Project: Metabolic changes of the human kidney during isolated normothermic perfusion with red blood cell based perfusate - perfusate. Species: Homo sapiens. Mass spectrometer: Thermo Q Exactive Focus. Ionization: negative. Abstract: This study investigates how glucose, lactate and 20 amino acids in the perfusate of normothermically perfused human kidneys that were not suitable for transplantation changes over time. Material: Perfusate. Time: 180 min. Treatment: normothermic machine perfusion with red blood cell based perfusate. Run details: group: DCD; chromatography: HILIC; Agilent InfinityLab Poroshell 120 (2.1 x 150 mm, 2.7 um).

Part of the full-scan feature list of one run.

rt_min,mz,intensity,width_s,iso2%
11.85,732.390,9.2e4,4,-
11.85,177.964,1.7e5,9,-
11.85,889.795,1.0e5,2,-
11.85,130.087,7.0e4,3,-
11.86,272.887,1.9e5,23,-
11.86,342.938,1.4e5,10,-
11.86,96.960,8.8e4,3,-
11.86,156.895,2.7e5,10,-
11.86,568.840,2.2e5,3,-
11.86,174.900,2.2e5,4,-
11.86,584.976,1.8e5,4,-
11.86,205.035,1.7e5,8,-
11.86,412.848,1.4e5,9,-
11.86,446.027,1.2e5,9,-
11.86,329.030,1.2e5,12,-
11.87,201.026,1.6e5,17,-
11.87,445.035,2.3e5,20,-
11.87,450.845,1.6e5,10,-
11.87,268.938,1.4e5,6,-
11.87,548.845,1.1e5,3,-
11.87,79.966,7.1e4,8,-
11.88,703.349,2.4e5,1,-
11.88,252.944,1.9e5,11,-
11.88,128.035,1.5e5,16,-
11.88,908.351,1.3e5,3,-
11.88,538.857,1.1e5,2,-
11.88,117.019,1.1e5,6,-
11.88,290.107,1.0e5,2,-
11.88,465.042,8.8e4,3,-
11.88,180.900,1.9e5,10,-
11.88,165.951,1.4e5,3,-
11.88,820.371,9.0e4,3,-
11.89,162.894,1.7e5,10,-
11.89,186.929,1.6e5,5,-
11.89,294.890,1.4e5,5,-
11.89,348.817,1.2e5,9,-
11.89,348.865,8.1e4,2,-
11.90,393.877,2.2e5,9,-
11.90,640.002,1.9e5,20,-
11.90,579.796,1.3e5,2,-
11.90,93.981,1.2e5,2,-
11.90,270.909,1.0e5,8,-
11.90,174.900,2.0e5,8,-
11.90,394.872,1.0e5,7,-
11.90,879.808,1.0e5,2,-
11.91,201.413,2.1e5,21,-
11.92,124.040,8.2e4,8,-
11.92,119.070,5.9e4,12,-
11.93,123.022,1.4e5,7,-
11.93,360.958,1.1e5,10,-
11.93,813.964,1.0e5,2,-
11.93,902.751,7.6e4,3,-
11.93,349.100,7.2e4,3,-
11.93,302.836,9.8e4,2,-
11.94,351.100,2.3e5,2,-
11.94,143.071,7.8e4,30,-
11.95,312.965,5.8e4,2,-
11.96,156.999,2.7e5,3,-
11.96,351.096,2.5e5,2,-
11.96,217.003,1.4e5,13,-
11.96,159.894,1.3e5,9,-
11.96,350.738,1.0e5,1,-
11.96,819.872,8.0e4,2,-
11.96,801.816,7.7e4,4,-
11.96,103.004,7.5e4,30,-
11.96,115.003,6.9e4,8,-
11.96,315.041,6.5e4,5,-
11.96,294.999,6.1e4,11,-
11.96,731.893,9.0e4,2,-
11.96,466.864,7.8e4,3,-
11.96,235.923,7.8e4,3,-
11.96,538.859,5.6e4,2,-
11.97,165.951,1.5e5,16,-
11.97,171.102,1.2e5,5,-
11.97,167.057,9.9e4,29,-
11.97,84.009,9.0e4,25,-
11.97,129.092,8.5e4,11,-
11.97,975.296,7.5e4,3,-
11.97,348.865,7.2e4,2,-
11.97,373.905,5.8e4,6,-
11.97,306.376,1.8e5,4,-
11.97,186.929,1.6e5,3,-
11.97,171.140,9.2e4,6,-
11.97,902.748,6.4e4,3,-
11.98,401.337,5.6e4,3,-
11.98,196.915,2.2e5,9,-
11.98,465.041,8.9e4,5,-
11.98,349.099,8.3e4,2,-
11.99,351.091,1.4e5,6,-
11.99,157.005,7.3e4,7,-
12.00,156.998,2.7e5,5,-
12.01,350.747,1.7e5,8,-
12.01,306.875,1.7e5,13,-
12.01,156.894,1.6e5,14,-
12.01,157.087,8.3e4,5,-
12.01,378.912,6.7e4,5,-
12.01,374.907,4.4e4,3,-
12.01,302.836,4.9e4,5,-
12.02,85.029,9.4e4,23,-
12.02,177.964,9.1e4,3,-
12.02,163.024,6.1e4,4,-
12.02,136.991,5.2e4,9,-
12.02,308.877,3.8e4,3,-
12.03,76.979,1.1e5,11,-
12.03,393.857,1.2e5,6,-
12.03,332.084,1.2e5,35,-
12.03,75.009,4.8e4,2,-
12.03,713.838,4.7e4,3,-
12.03,156.012,4.7e4,4,-
12.05,809.805,8.5e4,8,-
12.05,307.876,1.5e5,15,-
12.05,123.989,4.8e4,18,-
12.06,633.844,1.2e5,5,-
12.06,194.410,1.1e5,13,-
12.07,897.783,7.5e4,6,-
12.07,90.028,6.4e4,27,-
12.07,290.107,4.1e4,7,-
12.07,117.056,4.1e4,2,-
12.07,76.970,3.1e4,4,-
12.07,721.824,9.6e4,6,-
12.07,168.980,6.6e4,5,-
12.08,828.782,6.8e4,12,-
12.08,111.020,5.2e4,19,-
12.08,366.044,3.9e4,6,-
12.09,446.027,6.3e4,5,-
12.09,74.033,5.5e4,9,-
12.09,926.326,4.6e4,4,-
12.09,394.858,4.6e4,5,-
12.09,171.140,8.6e4,5,-
12.09,916.761,6.8e4,10,-
12.09,182.094,6.4e4,1,-
12.10,250.145,6.5e4,15,-
12.10,172.958,5.7e4,12,-
12.10,534.071,5.0e4,5,-
12.10,311.353,3.8e4,7,-
12.10,325.184,3.0e4,2,-
12.10,120.012,4.9e4,4,-
12.11,740.802,1.8e5,11,-
12.11,566.839,1.2e5,15,-
12.11,171.139,6.6e4,3,-
12.11,154.966,5.0e4,10,-
12.11,96.986,2.9e4,2,-
12.12,652.822,6.8e4,4,-
12.12,158.046,4.7e4,2,-
12.12,486.854,4.1e4,10,-
12.12,149.108,3.0e4,3,-
12.13,414.980,2.7e5,12,-
12.13,240.020,1.2e5,13,-
12.13,79.957,5.4e4,4,-
12.13,153.992,4.2e4,3,-
12.13,484.025,3.6e4,4,-
12.13,168.050,7.9e4,7,-
12.13,501.995,6.0e4,16,-
12.13,234.379,5.8e4,5,-
12.13,184.995,5.6e4,6,-
12.13,327.839,5.6e4,11,-
12.13,152.035,5.2e4,13,-
12.13,612.758,4.6e4,9,-
12.13,143.035,3.8e4,8,-
12.14,149.072,6.8e4,12,-
12.14,182.094,6.6e4,3,-
12.14,675.961,6.4e4,15,-
12.14,119.976,4.7e4,18,-
12.14,154.015,3.2e4,3,-
12.14,157.087,6.2e4,5,-
12.14,140.986,5.6e4,14,-
12.14,117.056,4.8e4,5,-
12.14,308.877,4.0e4,2,-
12.15,389.881,1.4e5,15,-
12.15,109.041,1.2e5,14,-
12.15,224.096,5.9e4,3,-
12.15,86.975,5.5e4,5,-
12.15,145.051,3.4e4,11,-
12.15,123.902,1.0e5,19,-
12.15,241.217,5.9e4,6,-
12.15,199.957,5.6e4,7,-
12.15,119.000,5.4e4,17,-
12.15,79.957,5.3e4,2,-
12.15,310.898,5.3e4,6,-
12.15,366.983,4.8e4,3,-
12.15,248.889,3.8e4,3,-
12.15,341.318,3.3e4,4,-
12.15,118.005,2.9e4,3,-
12.16,174.012,6.1e4,14,-
12.16,205.035,5.0e4,3,-
12.16,83.033,3.5e4,4,-
12.16,177.964,6.3e4,3,-
12.16,119.070,4.7e4,11,-
12.16,276.886,3.6e4,4,-
12.16,294.894,3.6e4,8,-
12.17,159.992,9.8e4,16,-
12.17,446.028,3.4e4,7,-
12.18,778.757,7.7e4,12,-
12.18,164.011,6.2e4,3,-
12.18,75.009,3.0e4,8,-
12.18,241.012,1.6e5,13,-
12.18,797.889,5.9e4,14,-
12.18,427.835,4.5e4,9,-
12.18,156.012,4.4e4,11,-
12.18,430.832,4.2e4,14,-
